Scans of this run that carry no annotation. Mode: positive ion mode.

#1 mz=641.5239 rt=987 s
|m/e|Relative intensity|
|:---|:---|
|303.2511|0.23|
|305.2580|0.07|
|327.2585|0.07|
|328.2238|0.08|
|329.1458|0.06|
|337.3089|0.22|
|339.2208|0.25|
|341.2939|0.10|
|359.1704|1.00|
|361.1750|0.32|
|367.1685|0.07|
|383.2678|0.10|
|384.2596|0.11|
|385.2980|0.15|

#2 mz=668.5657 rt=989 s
|m/e|Relative intensity|
|:---|:---|
|283.2549|0.75|
|311.2606|0.96|
|368.3980|0.23|
|369.3284|1.00|
|370.1678|0.18|
|395.2485|0.43|
|397.3345|0.20|
|479.3758|0.24|
|493.4990|0.26|
|549.5101|0.30|
|577.6980|0.19|
|587.4008|0.15|
|633.4139|0.19|
|651.4896|0.24|

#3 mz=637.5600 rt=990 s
|m/e|Relative intensity|
|:---|:---|
|310.3304|0.04|
|314.3629|0.01|
|337.2017|0.13|
|338.2197|0.10|
|339.2186|0.11|
|340.2229|0.16|
|363.3557|0.01|
|602.4573|1.00|
|620.3625|0.84|

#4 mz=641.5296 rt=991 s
|m/e|Relative intensity|
|:---|:---|
|303.2201|0.30|
|305.1510|0.08|
|328.2497|0.05|
|329.1673|0.04|
|337.2234|0.22|
|339.3688|0.22|
|341.3399|0.18|
|342.3002|0.07|
|359.1841|1.00|
|361.1653|0.36|
|367.2251|0.08|
|383.1240|0.06|
|384.2044|0.08|
|385.2042|0.16|

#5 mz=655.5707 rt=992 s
|m/e|Relative intensity|
|:---|:---|
|327.0776|0.14|
|343.1123|0.51|
|349.2450|0.28|
|355.1415|0.18|
|356.2676|0.20|
|369.4480|0.11|
|464.3434|0.12|
|466.5473|0.19|
|494.5912|0.11|
|511.2973|1.00|
|518.8455|0.19|
|587.8553|0.06|
|637.4600|0.08|
|638.6360|0.07|

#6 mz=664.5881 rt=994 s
|m/e|Relative intensity|
|:---|:---|
|340.2262|0.04|
|342.2188|0.06|
|365.2161|0.13|
|367.2881|0.14|
|527.4618|0.04|
|552.0085|0.26|
|596.8769|0.04|
|601.4363|0.23|
|607.3013|0.19|
|608.2342|1.00|
|619.6750|0.05|
|629.5328|0.25|
|646.5056|0.36|
|647.5323|0.73|

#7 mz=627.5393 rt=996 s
|m/e|Relative intensity|
|:---|:---|
|327.1868|0.22|
|328.1892|0.15|
|465.3857|0.61|
|466.3289|1.00|
|609.2747|0.03|
|610.3174|0.11|

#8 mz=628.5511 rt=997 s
|m/e|Relative intensity|
|:---|:---|
|327.2116|0.16|
|328.1976|0.21|
|329.2058|0.10|
|355.2547|0.10|
|439.3988|0.03|
|465.3277|0.29|
|466.3819|0.92|
|467.3581|1.00|
|593.3560|0.01|
|610.4124|0.06|
|611.3427|0.20|

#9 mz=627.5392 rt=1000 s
|m/e|Relative intensity|
|:---|:---|
|327.2023|0.25|
|328.1871|0.14|
|465.3357|0.75|
|466.3263|1.00|
|609.3971|0.05|
|610.3490|0.12|

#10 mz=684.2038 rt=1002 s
|m/e|Relative intensity|
|:---|:---|
|206.9902|0.02|
|221.0558|0.03|
|266.9725|0.05|
|281.0196|0.03|
|324.9222|0.02|
|340.9919|0.34|
|354.9943|0.19|
|428.9697|1.00|
|444.8023|0.03|
|615.4861|0.02|

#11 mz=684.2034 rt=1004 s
|m/e|Relative intensity|
|:---|:---|
|207.1153|0.02|
|221.0572|0.04|
|266.9525|0.04|
|281.0186|0.02|
|325.0287|0.02|
|340.9597|0.35|
|355.0028|0.21|
|358.2543|0.02|
|358.8773|0.02|
|428.4023|0.02|
|428.9651|1.00|
|444.8387|0.03|
|615.4584|0.01|

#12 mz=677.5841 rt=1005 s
|m/e|Relative intensity|
|:---|:---|
|269.3310|0.07|
|270.2662|0.21|
|287.3059|0.30|
|288.2269|0.33|
|355.1804|0.82|
|356.3275|1.00|
|487.0640|0.11|
|488.3068|0.39|
|515.3303|0.06|
|516.3788|0.44|
|540.6409|0.10|
|608.8289|0.23|
|617.4084|0.16|
|660.4478|0.54|

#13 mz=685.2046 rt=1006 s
|m/e|Relative intensity|
|:---|:---|
|207.1059|0.02|
|221.0555|0.04|
|222.0806|0.02|
|267.0425|0.05|
|267.9798|0.04|
|280.9940|0.03|
|340.9619|0.30|
|341.9948|0.27|
|354.9806|0.17|
|356.0214|0.18|
|428.9642|0.68|
|429.9381|1.00|
|445.0279|0.02|
|445.9632|0.02|

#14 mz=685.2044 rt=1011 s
|m/e|Relative intensity|
|:---|:---|
|221.0885|0.03|
|266.9596|0.05|
|268.0444|0.03|
|280.9799|0.03|
|282.1028|0.02|
|325.9961|0.02|
|340.9983|0.29|
|341.9746|0.27|
|355.0048|0.14|
|355.9730|0.16|
|428.9455|0.59|
|429.9056|1.00|
|444.8609|0.02|
|445.8867|0.03|

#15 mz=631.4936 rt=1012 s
|m/e|Relative intensity|
|:---|:---|
|327.1964|0.05|
|349.1540|0.17|
|465.2994|0.31|
|487.2616|1.00|

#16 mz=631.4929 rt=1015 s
|m/e|Relative intensity|
|:---|:---|
|327.1706|0.05|
|349.1479|0.16|
|465.3136|0.32|
|487.3077|1.00|

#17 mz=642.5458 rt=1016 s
|m/e|Relative intensity|
|:---|:---|
|303.0790|0.19|
|304.2472|0.25|
|337.2793|0.16|
|338.3323|0.19|
|339.3066|0.15|
|340.4122|0.21|
|359.1829|1.00|
|360.2511|0.62|
|361.2236|0.35|
|362.3192|0.30|
|369.2534|0.59|
|385.3016|0.22|
|386.3905|0.16|
|467.4143|0.16|

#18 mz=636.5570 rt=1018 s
|m/e|Relative intensity|
|:---|:---|
|289.1883|0.01|
|313.2399|0.05|
|337.2110|0.24|
|339.2436|0.27|
|363.2164|0.05|
|601.4297|1.00|
|602.0144|0.01|
|619.3541|0.87|

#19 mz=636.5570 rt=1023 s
|m/e|Relative intensity|
|:---|:---|
|289.3110|0.02|
|313.2339|0.07|
|337.2113|0.23|
|339.2094|0.28|
|363.3448|0.06|
|601.4689|1.00|
|619.3563|0.94|

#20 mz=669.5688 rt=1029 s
|m/e|Relative intensity|
|:---|:---|
|283.3452|0.28|
|293.3345|0.42|
|311.3281|1.00|
|312.3171|0.45|
|339.2881|0.35|
|370.3725|0.33|
|383.3110|0.38|
|384.3202|0.40|
|385.2426|0.53|
|387.4567|0.31|
|395.3360|0.26|
|480.4511|0.38|
|532.8992|0.70|
|651.4034|0.52|

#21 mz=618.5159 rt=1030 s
|m/e|Relative intensity|
|:---|:---|
|279.1932|0.03|
|305.2179|0.10|
|306.3379|0.06|
|313.2137|0.24|
|314.3066|0.09|
|335.2221|0.24|
|336.2711|0.08|
|339.2418|0.41|
|340.3488|0.13|
|361.2303|1.00|
|362.3414|0.48|
|447.2808|0.01|
|573.2831|0.02|
|600.6241|0.05|

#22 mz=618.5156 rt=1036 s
|m/e|Relative intensity|
|:---|:---|
|279.1982|0.04|
|305.2626|0.12|
|306.1311|0.02|
|313.1831|0.21|
|314.3177|0.05|
|335.2035|0.23|
|336.2909|0.07|
|339.2214|0.33|
|340.3383|0.15|
|361.1946|1.00|
|362.3064|0.34|
|600.5231|0.02|

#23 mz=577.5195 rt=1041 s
|m/e|Relative intensity|
|:---|:---|
|149.1140|0.10|
|153.1850|0.03|
|177.1327|0.02|
|179.1587|0.02|
|221.2812|0.04|
|239.0956|0.28|
|247.2206|0.23|
|265.1870|1.00|
|297.2769|0.04|
|311.2994|0.02|
|313.2001|0.33|
|321.3177|0.10|
|503.4709|0.07|
|559.3819|0.02|

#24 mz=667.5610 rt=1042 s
|m/e|Relative intensity|
|:---|:---|
|311.2419|0.48|
|312.2711|0.11|
|327.1608|0.59|
|329.1515|0.12|
|339.3582|0.09|
|341.2839|0.22|
|355.2858|0.06|
|361.1771|0.09|
|363.1956|0.08|
|367.2845|0.14|
|383.1617|1.00|
|385.3640|0.09|
|411.2529|0.09|
|649.3807|0.05|

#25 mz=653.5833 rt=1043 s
|m/e|Relative intensity|
|:---|:---|
|327.2282|0.15|
|328.1954|0.08|
|355.2278|0.47|
|356.2643|0.43|
|380.4181|0.05|
|463.3673|0.26|
|464.2639|0.60|
|491.3425|0.23|
|492.3169|1.00|
|494.2928|0.04|
|584.6758|0.09|
|608.9183|0.04|
|618.5558|0.08|
|636.4161|0.23|

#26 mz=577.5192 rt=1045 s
|m/e|Relative intensity|
|:---|:---|
|139.1717|0.03|
|149.1119|0.11|
|153.1915|0.03|
|163.1651|0.06|
|165.1810|0.06|
|221.1311|0.06|
|223.2411|0.03|
|239.0763|0.29|
|247.2221|0.29|
|264.3062|0.04|
|265.1879|1.00|
|313.1747|0.32|
|321.3053|0.15|
|503.3875|0.13|

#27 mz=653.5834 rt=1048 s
|m/e|Relative intensity|
|:---|:---|
|263.2294|0.06|
|327.2100|0.08|
|355.1790|0.43|
|356.3025|0.28|
|463.3611|0.20|
|464.3483|0.34|
|466.5411|0.05|
|491.3988|0.35|
|492.4069|1.00|
|584.9891|0.15|
|617.1883|0.03|
|618.5321|0.13|
|635.7739|0.06|
|636.4594|0.15|

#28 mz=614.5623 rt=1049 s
|m/e|Relative intensity|
|:---|:---|
|313.1933|0.23|
|314.1653|0.37|
|315.2574|0.16|
|327.1321|0.17|
|339.1922|0.11|
|340.2529|0.30|
|341.2034|0.63|
|355.0836|0.07|
|357.0318|0.13|
|358.0742|0.05|
|439.3632|0.21|
|453.2960|1.00|
|579.4086|0.76|
|597.2330|0.85|

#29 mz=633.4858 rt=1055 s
|m/e|Relative intensity|
|:---|:---|
|259.1425|0.06|
|327.2208|0.05|
|349.1375|0.44|
|458.8601|0.05|
|461.3761|0.08|
|467.4274|0.55|
|471.3694|0.08|
|488.2267|0.06|
|489.4306|1.00|
|497.0121|0.14|
|559.8645|0.08|
|565.6002|0.05|
|615.4852|0.24|
|616.2344|0.13|

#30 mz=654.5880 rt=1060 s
|m/e|Relative intensity|
|:---|:---|
|327.1974|0.03|
|341.3240|0.02|
|355.2754|0.39|
|356.1324|0.02|
|381.2333|0.04|
|383.4436|0.03|
|411.1687|0.01|
|465.3479|0.75|
|492.2020|0.02|
|493.3084|1.00|
|493.8304|0.02|
|619.3346|0.06|
|637.2822|0.16|

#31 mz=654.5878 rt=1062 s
|m/e|Relative intensity|
|:---|:---|
|327.2578|0.05|
|355.1517|0.54|
|381.1886|0.05|
|383.2117|0.03|
|465.3067|0.98|
|467.1862|0.02|
|492.3938|0.04|
|493.3011|1.00|
|585.7767|0.01|
|586.4633|0.01|
|601.6426|0.01|
|619.2625|0.07|
|637.2228|0.16|
|637.8446|0.02|

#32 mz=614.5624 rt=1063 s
|m/e|Relative intensity|
|:---|:---|
|313.3201|0.23|
|314.2430|0.38|
|315.3091|0.29|
|327.3108|0.19|
|339.3855|0.11|
|340.2929|0.35|
|341.1955|0.73|
|356.9588|0.12|
|358.9367|0.12|
|425.3194|0.10|
|439.3314|0.19|
|453.2927|0.70|
|579.4883|0.78|
|597.2394|1.00|

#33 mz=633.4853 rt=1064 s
|m/e|Relative intensity|
|:---|:---|
|327.2211|0.08|
|347.0381|0.03|
|349.1973|0.35|
|377.0858|0.04|
|439.2263|0.03|
|461.3478|0.19|
|467.4071|0.51|
|469.2394|0.03|
|489.4184|1.00|
|506.9518|0.03|
|564.7266|0.06|
|572.7302|0.06|
|573.5108|0.03|
|615.4230|0.08|

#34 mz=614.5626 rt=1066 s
|m/e|Relative intensity|
|:---|:---|
|313.2689|0.31|
|314.2069|0.47|
|315.2853|0.29|
|327.2386|0.13|
|339.3066|0.16|
|340.2589|0.29|
|341.2065|0.74|
|357.0875|0.14|
|358.9322|0.11|
|439.3802|0.15|
|453.4055|0.68|
|579.4526|0.80|
|597.1911|1.00|
|597.7748|0.09|

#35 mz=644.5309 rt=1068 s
|m/e|Relative intensity|
|:---|:---|
|265.1408|0.02|
|305.1533|0.15|
|306.2356|0.10|
|339.2229|0.43|
|340.3268|0.32|
|359.2592|0.09|
|360.2751|0.03|
|361.1566|1.00|
|362.2263|0.66|
|371.2341|0.03|
|575.7083|0.03|
|609.2773|0.01|
|626.2747|0.03|
|626.8107|0.06|

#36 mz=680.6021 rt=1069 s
|m/e|Relative intensity|
|:---|:---|
|291.1405|0.24|
|381.2719|0.94|
|383.2353|1.00|
|407.3436|0.57|
|463.4067|0.53|
|491.3784|0.24|
|519.3998|0.47|
|572.5382|0.35|
|575.4717|0.31|
|617.7401|0.45|
|622.2882|0.33|
|634.3329|0.35|
|645.4348|0.69|
|663.3231|0.96|

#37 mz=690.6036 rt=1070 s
|m/e|Relative intensity|
|:---|:---|
|283.2079|0.06|
|311.2725|0.06|
|339.1977|0.12|
|341.3362|0.11|
|391.4474|0.07|
|433.1328|0.03|
|529.4973|0.04|
|553.9921|0.07|
|584.3207|0.04|
|621.8208|0.05|
|644.3580|0.04|
|645.4676|0.04|
|655.4870|0.25|
|673.4211|1.00|

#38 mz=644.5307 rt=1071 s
|m/e|Relative intensity|
|:---|:---|
|305.1790|0.17|
|306.1936|0.10|
|338.0749|0.02|
|339.2586|0.45|
|340.2505|0.30|
|359.3069|0.10|
|360.2807|0.06|
|361.2177|1.00|
|362.2124|0.66|
|371.1968|0.03|
|490.9928|0.01|
|578.5522|0.02|
|626.3136|0.02|
|626.9015|0.03|

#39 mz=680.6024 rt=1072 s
|m/e|Relative intensity|
|:---|:---|
|325.1373|0.12|
|381.1271|0.40|
|383.3442|0.82|
|407.2878|1.00|
|437.2269|0.12|
|463.3470|0.28|
|491.4557|0.21|
|519.1157|0.37|
|519.6214|0.17|
|544.1580|0.26|
|544.8632|0.14|
|634.4471|0.49|
|645.4240|0.31|
|663.6824|0.39|

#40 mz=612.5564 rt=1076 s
|m/e|Relative intensity|
|:---|:---|
|313.2000|0.67|
|339.1984|0.54|
|355.0911|0.02|
|356.0567|0.02|
|357.1349|0.05|
|576.8413|0.02|
|577.4173|0.85|
|595.2597|1.00|

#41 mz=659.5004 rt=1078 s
|m/e|Relative intensity|
|:---|:---|
|177.0478|0.02|
|355.2873|0.06|
|377.2965|0.23|
|385.2166|0.02|
|465.3602|0.32|
|487.2461|0.84|
|493.4324|0.40|
|515.4277|1.00|
|522.5144|0.08|
|523.0526|0.03|
|590.8203|0.07|
|591.6680|0.05|
|631.6332|0.03|
|642.2151|0.10|

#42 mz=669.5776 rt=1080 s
|m/e|Relative intensity|
|:---|:---|
|283.2045|0.42|
|303.2084|0.19|
|311.3762|0.22|
|329.2320|0.27|
|331.2806|0.48|
|339.3026|0.34|
|359.1461|0.75|
|361.2772|0.25|
|384.1998|0.26|
|385.2154|1.00|
|387.2578|0.47|
|389.3464|0.24|
|532.8536|0.19|
|652.0884|0.28|

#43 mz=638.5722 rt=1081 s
|m/e|Relative intensity|
|:---|:---|
|311.3239|0.01|
|337.3084|0.05|
|339.2351|1.00|
|341.2550|0.13|
|365.3172|0.01|
|603.4600|0.86|
|604.0159|0.01|
|620.6678|0.12|
|621.3958|0.70|

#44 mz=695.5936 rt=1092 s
|m/e|Relative intensity|
|:---|:---|
|339.2942|0.38|
|357.3547|1.00|
|359.4029|0.12|
|361.1801|0.37|
|395.3549|0.34|
|413.2338|0.16|
|450.3224|0.13|
|576.6257|0.29|
|618.5767|0.15|
|620.7723|0.14|
|627.0434|0.14|
|627.5971|0.15|
|635.0448|0.17|
|653.1935|0.29|

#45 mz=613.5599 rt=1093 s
|m/e|Relative intensity|
|:---|:---|
|282.8607|0.18|
|313.2985|0.39|
|314.2828|0.25|
|339.3031|0.39|
|340.1872|0.51|
|355.0028|0.38|
|356.0362|0.88|
|356.9508|1.00|
|358.0556|0.86|
|476.9324|0.24|
|544.7555|0.29|
|578.4907|0.74|
|596.0795|0.82|
|596.6835|0.18|

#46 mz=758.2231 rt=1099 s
|m/e|Relative intensity|
|:---|:---|
|221.0636|0.05|
|248.9562|0.04|
|265.0390|0.07|
|266.9033|0.04|
|281.0041|1.00|
|324.9248|0.03|
|326.9950|0.02|
|340.9463|0.18|
|354.9525|0.08|
|414.8779|0.06|
|428.4543|0.02|
|428.9573|0.27|
|502.8263|0.38|
|740.5651|0.02|

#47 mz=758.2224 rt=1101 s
|m/e|Relative intensity|
|:---|:---|
|221.1566|0.04|
|249.0782|0.04|
|265.0501|0.07|
|267.0613|0.04|
|281.0262|1.00|
|325.0073|0.02|
|340.9672|0.20|
|355.0045|0.08|
|415.0338|0.07|
|428.9803|0.28|
|445.0311|0.01|
|502.8527|0.37|
|503.4004|0.02|
|740.5130|0.04|

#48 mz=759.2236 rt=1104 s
|m/e|Relative intensity|
|:---|:---|
|249.0528|0.05|
|265.0801|0.06|
|281.0182|1.00|
|282.0002|0.46|
|340.9594|0.16|
|342.0155|0.09|
|354.9920|0.08|
|356.0000|0.05|
|414.9584|0.06|
|416.0502|0.05|
|428.9674|0.25|
|429.9617|0.20|
|502.8647|0.30|
|503.8662|0.31|

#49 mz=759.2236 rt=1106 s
|m/e|Relative intensity|
|:---|:---|
|221.1273|0.05|
|264.9426|0.06|
|280.9944|1.00|
|282.0161|0.40|
|298.8880|0.05|
|340.9423|0.15|
|341.9664|0.09|
|354.9695|0.08|
|355.9641|0.05|
|414.9539|0.06|
|428.9544|0.24|
|429.9500|0.17|
|502.8831|0.33|
|503.8801|0.29|

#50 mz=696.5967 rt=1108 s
|m/e|Relative intensity|
|:---|:---|
|383.2927|0.26|
|397.3477|1.00|
|423.3828|0.48|
|425.4510|0.60|
|451.2631|0.34|
|521.3629|0.20|
|549.5104|0.23|
|560.7433|0.35|
|569.3727|0.17|
|577.4677|0.69|
|628.1732|0.24|
|628.7291|0.27|
|646.5968|0.14|
|679.2552|0.46|

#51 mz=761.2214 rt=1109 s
|m/e|Relative intensity|
|:---|:---|
|281.0450|1.00|
|282.0224|0.68|
|283.0138|0.72|
|284.1086|0.32|
|341.0145|0.13|
|342.0457|0.16|
|342.9576|0.15|
|428.9383|0.12|
|430.0399|0.21|
|430.9794|0.20|
|431.9529|0.20|
|503.8654|0.20|
|504.9192|0.51|
|505.9772|0.34|

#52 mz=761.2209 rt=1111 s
|m/e|Relative intensity|
|:---|:---|
|280.9919|1.00|
|281.9914|0.79|
|282.9785|0.71|
|283.9598|0.27|
|340.9435|0.14|
|342.0330|0.17|
|342.9837|0.15|
|429.9191|0.21|
|431.0452|0.32|
|431.9859|0.16|
|502.8870|0.13|
|503.9272|0.23|
|504.8551|0.38|
|505.9576|0.40|

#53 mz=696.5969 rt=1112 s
|m/e|Relative intensity|
|:---|:---|
|311.3489|0.59|
|353.4069|0.21|
|397.2841|0.83|
|423.2454|0.76|
|425.4293|0.21|
|451.2640|0.12|
|549.5654|0.13|
|559.4522|0.21|
|577.4866|1.00|
|627.6212|0.43|
|628.7477|0.52|
|678.6339|0.18|
|679.1823|0.14|
|679.7316|0.19|

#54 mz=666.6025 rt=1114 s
|m/e|Relative intensity|
|:---|:---|
|311.3206|0.36|
|323.1762|0.05|
|339.3506|0.48|
|365.1332|0.05|
|367.3400|1.00|
|369.3084|0.26|
|393.3180|0.10|
|477.3488|0.06|
|491.4517|0.06|
|505.3910|0.06|
|598.5376|0.07|
|631.4802|0.56|
|648.6538|0.64|
|649.6070|0.70|

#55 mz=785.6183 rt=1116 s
|m/e|Relative intensity|
|:---|:---|
|268.1732|0.22|
|319.2279|0.12|
|463.2615|0.17|
|464.4026|0.40|
|494.7714|0.12|
|502.3253|0.12|
|518.2264|0.13|
|533.4041|0.12|
|652.6832|0.12|
|716.7589|0.25|
|717.6442|0.32|
|749.5892|0.16|
|767.0786|0.21|
|768.4366|1.00|

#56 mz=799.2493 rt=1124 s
|m/e|Relative intensity|
|:---|:---|
|514.4545|0.05|
|515.4421|0.27|
|516.5551|0.19|
|525.1818|0.05|
|541.3636|0.08|
|603.5877|0.14|
|662.5889|0.13|
|670.3636|0.05|
|712.5074|0.36|
|730.8491|1.00|
|752.6364|0.05|
|780.2728|0.06|

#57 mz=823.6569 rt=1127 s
|m/e|Relative intensity|
|:---|:---|
|523.8818|0.11|
|549.4579|0.37|
|550.3604|0.30|
|551.6287|0.09|
|575.6727|0.04|
|577.5112|0.07|
|669.6789|0.03|
|673.5911|0.04|
|686.9001|0.06|
|724.9474|0.03|
|754.7902|0.14|
|755.6556|0.22|
|764.5834|1.00|
|793.7273|0.02|

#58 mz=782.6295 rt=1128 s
|m/e|Relative intensity|
|:---|:---|
|201.2548|0.08|
|227.2685|0.04|
|293.2199|0.12|
|311.2242|0.23|
|437.2648|1.00|
|439.3554|0.17|
|461.2691|0.17|
|463.3420|0.08|
|487.4689|0.04|
|509.3336|0.06|
|511.3885|0.17|
|621.5226|0.21|
|747.4460|0.04|
|765.5108|0.46|

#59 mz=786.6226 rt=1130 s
|m/e|Relative intensity|
|:---|:---|
|184.1357|0.27|
|453.6864|0.15|
|463.4405|0.42|
|464.2743|0.89|
|466.3206|0.17|
|489.2730|0.19|
|514.9794|0.39|
|624.3920|0.58|
|649.5631|0.45|
|700.5908|0.15|
|703.7734|0.16|
|718.8247|0.34|
|768.6441|1.00|
|769.5861|0.49|

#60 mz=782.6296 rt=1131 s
|m/e|Relative intensity|
|:---|:---|
|201.1796|0.05|
|237.2317|0.05|
|287.2441|0.04|
|293.1725|0.13|
|311.2332|0.21|
|437.3072|1.00|
|439.3287|0.14|
|461.2414|0.10|
|463.3771|0.06|
|509.3264|0.04|
|511.3389|0.20|
|621.3846|0.23|
|713.6533|0.03|
|765.5126|0.38|

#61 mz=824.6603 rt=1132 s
|m/e|Relative intensity|
|:---|:---|
|524.3668|0.19|
|551.1063|0.36|
|551.6108|0.87|
|577.5563|0.17|
|657.5894|0.11|
|688.0785|0.34|
|693.4682|0.31|
|696.5969|0.09|
|755.7719|0.26|
|756.6243|0.27|
|763.7786|0.14|
|764.6782|0.09|
|765.4707|1.00|
|792.3190|0.12|

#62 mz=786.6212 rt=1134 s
|m/e|Relative intensity|
|:---|:---|
|184.0715|0.23|
|269.0959|0.20|
|439.4443|0.27|
|440.3976|0.32|
|463.4535|0.31|
|464.4016|1.00|
|624.5935|0.21|
|625.4994|0.27|
|649.7302|0.46|
|650.7006|0.29|
|717.7383|0.19|
|751.6080|0.33|
|768.6167|0.37|
|769.5054|0.66|

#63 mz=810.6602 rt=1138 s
|m/e|Relative intensity|
|:---|:---|
|268.2604|0.17|
|294.1870|0.14|
|463.4908|0.43|
|464.3307|0.99|
|465.5212|0.59|
|487.5954|0.11|
|488.3812|0.81|
|489.4416|0.61|
|512.4067|0.12|
|537.4567|0.18|
|649.5488|0.33|
|685.0771|0.18|
|741.6596|0.33|
|793.4501|1.00|

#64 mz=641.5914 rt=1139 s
|m/e|Relative intensity|
|:---|:---|
|339.1135|0.15|
|340.3217|0.14|
|341.2325|0.94|
|342.3358|1.00|
|367.3096|0.26|
|368.2472|0.49|
|494.5041|0.13|
|504.9890|0.15|
|572.6024|0.48|
|573.7905|0.15|
|577.3554|0.11|
|606.4207|0.65|
|623.5887|0.26|
|624.3552|0.67|

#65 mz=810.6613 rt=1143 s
|m/e|Relative intensity|
|:---|:---|
|203.1752|0.17|
|287.0414|0.24|
|463.3729|0.34|
|464.2952|0.50|
|465.3124|0.80|
|487.4193|0.35|
|488.3333|0.75|
|489.4327|0.43|
|511.3833|0.22|
|649.5486|0.16|
|674.0317|0.16|
|741.5890|0.13|
|742.6909|0.18|
|793.6317|1.00|

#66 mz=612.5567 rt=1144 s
|m/e|Relative intensity|
|:---|:---|
|269.0453|0.09|
|283.1639|0.08|
|313.2948|0.20|
|339.2582|0.22|
|341.2934|0.18|
|354.9200|0.74|
|356.0019|0.76|
|356.9868|1.00|
|465.4588|0.07|
|544.7713|0.08|
|577.6198|0.10|
|578.9263|0.07|
|594.5022|0.07|
|595.3622|0.28|

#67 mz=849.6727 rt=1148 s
|m/e|Relative intensity|
|:---|:---|
|495.6931|0.15|
|550.2766|0.20|
|551.4451|0.44|
|552.4510|0.39|
|575.5038|1.00|
|576.4555|0.80|
|578.2680|0.17|
|766.9557|0.09|
|781.7153|0.10|
|789.6804|0.11|
|814.5934|0.19|
|817.6529|0.55|
|830.8182|0.05|
|832.5402|0.41|

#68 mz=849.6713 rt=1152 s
|m/e|Relative intensity|
|:---|:---|
|365.1818|0.08|
|524.7719|0.11|
|549.4184|0.14|
|550.5484|0.25|
|551.5981|0.26|
|552.4978|0.11|
|575.5581|0.69|
|576.4416|1.00|
|578.1969|0.41|
|618.4545|0.07|
|660.5857|0.18|
|712.9059|0.28|
|741.7751|0.14|
|833.0909|0.06|

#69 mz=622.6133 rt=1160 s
|m/e|Relative intensity|
|:---|:---|
|323.3115|0.09|
|339.2834|0.16|
|460.3257|0.09|
|461.2727|0.05|
|486.7661|0.93|
|539.8182|0.04|
|540.8627|0.08|
|554.7101|0.24|
|558.7296|0.16|
|569.3094|0.12|
|575.9536|0.11|
|603.8182|0.04|
|604.4771|1.00|
|605.4789|0.79|

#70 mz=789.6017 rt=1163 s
|m/e|Relative intensity|
|:---|:---|
|327.2896|0.04|
|337.1896|0.05|
|351.2698|0.15|
|439.3160|0.09|
|461.2627|0.18|
|463.3792|0.03|
|485.2867|0.36|
|487.3979|0.03|
|509.2745|0.65|
|511.3820|0.04|
|533.2482|0.42|
|623.3701|0.11|
|644.4069|0.06|
|645.4315|1.00|

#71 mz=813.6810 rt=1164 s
|m/e|Relative intensity|
|:---|:---|
|327.3500|0.03|
|351.2731|0.04|
|463.2504|0.03|
|466.3112|0.04|
|485.3914|0.19|
|487.3958|0.04|
|509.2879|1.00|
|512.1987|0.03|
|531.4113|0.06|
|533.3023|0.26|
|669.3865|0.89|
|676.5176|0.10|
|744.6426|0.04|
|766.8214|0.04|

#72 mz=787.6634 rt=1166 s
|m/e|Relative intensity|
|:---|:---|
|440.3011|0.51|
|441.2181|0.49|
|464.3293|0.55|
|465.4350|0.80|
|466.4358|0.28|
|531.3647|0.57|
|533.4084|0.51|
|624.5782|0.33|
|625.5272|0.43|
|626.5763|0.45|
|643.4620|1.00|
|718.7210|0.29|
|769.5053|0.57|
|770.5706|0.98|

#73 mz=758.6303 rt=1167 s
|m/e|Relative intensity|
|:---|:---|
|201.2042|0.06|
|203.1821|0.06|
|269.2558|0.15|
|280.9945|0.13|
|285.3005|0.06|
|287.1412|0.31|
|437.2761|1.00|
|439.3880|0.16|
|485.1895|0.05|
|487.2971|0.26|
|502.7894|0.05|
|597.4045|0.30|
|723.6029|0.07|
|741.4519|0.50|

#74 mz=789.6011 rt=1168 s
|m/e|Relative intensity|
|:---|:---|
|327.2198|0.02|
|337.2802|0.03|
|351.2383|0.21|
|439.4081|0.07|
|461.3588|0.18|
|463.3647|0.05|
|485.2568|0.39|
|487.4607|0.03|
|509.2604|0.55|
|511.3834|0.04|
|533.2661|0.57|
|623.4623|0.11|
|644.7947|0.07|
|645.4382|1.00|

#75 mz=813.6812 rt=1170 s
|m/e|Relative intensity|
|:---|:---|
|463.3477|0.04|
|466.2850|0.09|
|467.4564|0.09|
|485.4636|0.07|
|487.5054|0.05|
|509.3675|1.00|
|531.5462|0.05|
|533.3535|0.12|
|647.2882|0.05|
|669.3986|0.72|
|676.9105|0.06|
|739.3624|0.05|
|745.4150|0.12|
|795.5532|0.06|

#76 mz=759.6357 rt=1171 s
|m/e|Relative intensity|
|:---|:---|
|281.0016|0.22|
|282.0587|0.16|
|287.1400|0.39|
|288.2633|0.21|
|437.3054|1.00|
|438.2880|0.86|
|439.3784|0.16|
|440.3438|0.19|
|487.3256|0.22|
|488.2824|0.29|
|597.5156|0.18|
|598.3958|0.39|
|741.4354|0.13|
|742.4684|0.69|

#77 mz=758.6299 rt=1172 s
|m/e|Relative intensity|
|:---|:---|
|201.1664|0.07|
|203.2131|0.04|
|267.2084|0.03|
|269.1559|0.12|
|281.1019|0.09|
|285.2661|0.05|
|287.1750|0.26|
|311.2897|0.04|
|437.2931|1.00|
|439.3123|0.23|
|485.3859|0.04|
|487.2701|0.22|
|597.4871|0.26|
|741.4288|0.44|

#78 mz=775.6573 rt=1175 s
|m/e|Relative intensity|
|:---|:---|
|282.1454|0.12|
|351.3437|0.41|
|425.2924|0.30|
|477.6847|0.14|
|533.3609|1.00|
|607.5529|0.26|
|631.4895|0.82|
|638.8073|0.24|
|706.8055|0.24|
|707.6432|0.41|
|713.2631|0.22|
|742.8699|0.11|
|757.5063|0.13|
|758.4954|0.36|

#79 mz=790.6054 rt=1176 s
|m/e|Relative intensity|
|:---|:---|
|351.1664|0.29|
|352.1895|0.06|
|439.3091|0.11|
|461.2588|0.29|
|462.2468|0.06|
|485.2766|0.25|
|486.3049|0.08|
|509.2806|0.40|
|510.3495|0.12|
|533.2776|0.74|
|534.2702|0.21|
|623.4398|0.11|
|645.4195|1.00|
|646.4027|0.46|

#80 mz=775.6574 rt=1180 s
|m/e|Relative intensity|
|:---|:---|
|396.9612|0.15|
|511.0425|0.14|
|519.1406|0.13|
|532.8659|0.15|
|533.4761|1.00|
|544.9572|0.16|
|547.9507|0.12|
|576.5864|0.15|
|579.6815|0.24|
|609.4927|0.15|
|631.5540|0.55|
|693.7184|0.30|
|706.7503|0.76|
|758.6262|0.45|

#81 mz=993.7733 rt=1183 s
|m/e|Relative intensity|
|:---|:---|
|267.2254|0.09|
|285.3112|0.03|
|291.1697|0.02|
|303.1514|0.02|
|311.2253|0.04|
|364.3136|0.12|
|366.3720|0.03|
|390.3427|0.17|
|479.9907|0.02|
|648.4727|0.25|
|674.4089|1.00|
|676.4539|0.02|
|958.8193|0.05|
|976.7194|0.36|

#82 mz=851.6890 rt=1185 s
|m/e|Relative intensity|
|:---|:---|
|551.3343|0.28|
|552.4435|0.16|
|577.4128|1.00|
|578.4459|0.49|
|579.3982|0.20|
|583.7774|0.07|
|653.0909|0.03|
|662.4017|0.08|
|681.4116|0.08|
|714.7979|0.16|
|782.8132|0.09|
|810.8297|0.19|
|833.6871|0.24|
|834.3650|0.20|

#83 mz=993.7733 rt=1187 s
|m/e|Relative intensity|
|:---|:---|
|267.2489|0.08|
|269.2347|0.02|
|285.1977|0.05|
|293.2456|0.03|
|295.2007|0.02|
|311.3447|0.02|
|364.2245|0.11|
|390.2736|0.20|
|648.4968|0.32|
|674.4451|1.00|
|676.5273|0.03|
|692.3778|0.02|
|958.7906|0.02|
|976.6182|0.34|

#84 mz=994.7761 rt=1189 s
|m/e|Relative intensity|
|:---|:---|
|267.2274|0.09|
|285.3166|0.03|
|293.1835|0.03|
|311.3400|0.05|
|364.2476|0.15|
|365.2937|0.07|
|390.1374|0.21|
|391.3168|0.14|
|648.4650|0.15|
|649.4415|0.32|
|674.4391|0.65|
|675.4438|1.00|
|977.0289|0.03|
|977.6782|0.69|

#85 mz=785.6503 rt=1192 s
|m/e|Relative intensity|
|:---|:---|
|201.0824|0.03|
|227.1225|0.03|
|269.1773|0.02|
|293.1763|0.15|
|311.1615|0.19|
|313.2053|0.03|
|439.2827|1.00|
|440.2983|0.11|
|463.2529|0.06|
|511.2852|0.14|
|623.4148|0.16|
|624.4113|0.03|
|767.4877|0.23|
|768.5197|0.05|

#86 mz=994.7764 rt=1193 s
|m/e|Relative intensity|
|:---|:---|
|267.1892|0.05|
|268.1711|0.04|
|285.3231|0.04|
|293.2340|0.04|
|364.3383|0.13|
|365.3303|0.05|
|390.2567|0.16|
|391.3533|0.09|
|648.4615|0.18|
|649.4514|0.29|
|674.5135|0.56|
|675.4177|1.00|
|959.7227|0.04|
|977.6124|0.67|

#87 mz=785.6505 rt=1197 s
|m/e|Relative intensity|
|:---|:---|
|201.2312|0.03|
|227.1452|0.03|
|293.1794|0.13|
|311.1785|0.20|
|313.1763|0.03|
|439.2841|1.00|
|440.2274|0.13|
|463.2773|0.03|
|511.2689|0.14|
|512.2032|0.02|
|623.4138|0.14|
|624.4643|0.03|
|767.4887|0.19|
|768.5024|0.04|

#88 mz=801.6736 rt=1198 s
|m/e|Relative intensity|
|:---|:---|
|455.4991|0.09|
|514.3112|0.11|
|529.4083|0.12|
|544.4922|0.34|
|545.5311|0.43|
|596.7273|0.06|
|664.6802|0.37|
|718.9545|0.10|
|732.6152|1.00|
|733.6777|0.11|
|754.5063|0.15|
|756.0414|0.10|
|783.0551|0.15|
|783.6816|0.24|

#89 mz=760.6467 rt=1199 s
|m/e|Relative intensity|
|:---|:---|
|201.1633|0.04|
|203.1278|0.05|
|269.1878|0.14|
|287.1778|0.30|
|313.3022|0.05|
|439.2914|1.00|
|461.3755|0.03|
|463.2775|0.13|
|465.3275|0.05|
|487.3035|0.20|
|489.3633|0.03|
|599.4449|0.38|
|725.4255|0.07|
|743.4427|0.68|

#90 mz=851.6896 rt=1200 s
|m/e|Relative intensity|
|:---|:---|
|277.1337|0.14|
|511.0426|0.10|
|551.5407|0.26|
|577.5374|1.00|
|578.4721|0.52|
|595.3987|0.11|
|623.6752|0.14|
|690.4955|0.18|
|790.8572|0.09|
|791.4887|0.34|
|792.5931|0.17|
|805.3165|0.19|
|833.6818|0.24|
|834.6442|0.19|

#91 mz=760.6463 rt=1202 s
|m/e|Relative intensity|
|:---|:---|
|201.1061|0.04|
|203.1632|0.04|
|269.1946|0.14|
|287.1913|0.28|
|313.3318|0.04|
|439.3429|1.00|
|461.2294|0.03|
|463.2950|0.09|
|465.3226|0.05|
|487.2925|0.21|
|489.4420|0.02|
|599.3901|0.37|
|725.5034|0.05|
|743.4658|0.58|

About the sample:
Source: Mus musculus
Instrument: LTQ-FT Thermo Scientific
Run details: method: TG positive mode LC-MS, LTQ ion trap; genotype: wild type; treatment: fed high-fat diet; material: hepatocyte lipid droplets
Dataset: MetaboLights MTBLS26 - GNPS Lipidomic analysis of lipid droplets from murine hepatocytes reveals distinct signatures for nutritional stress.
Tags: murine
Repository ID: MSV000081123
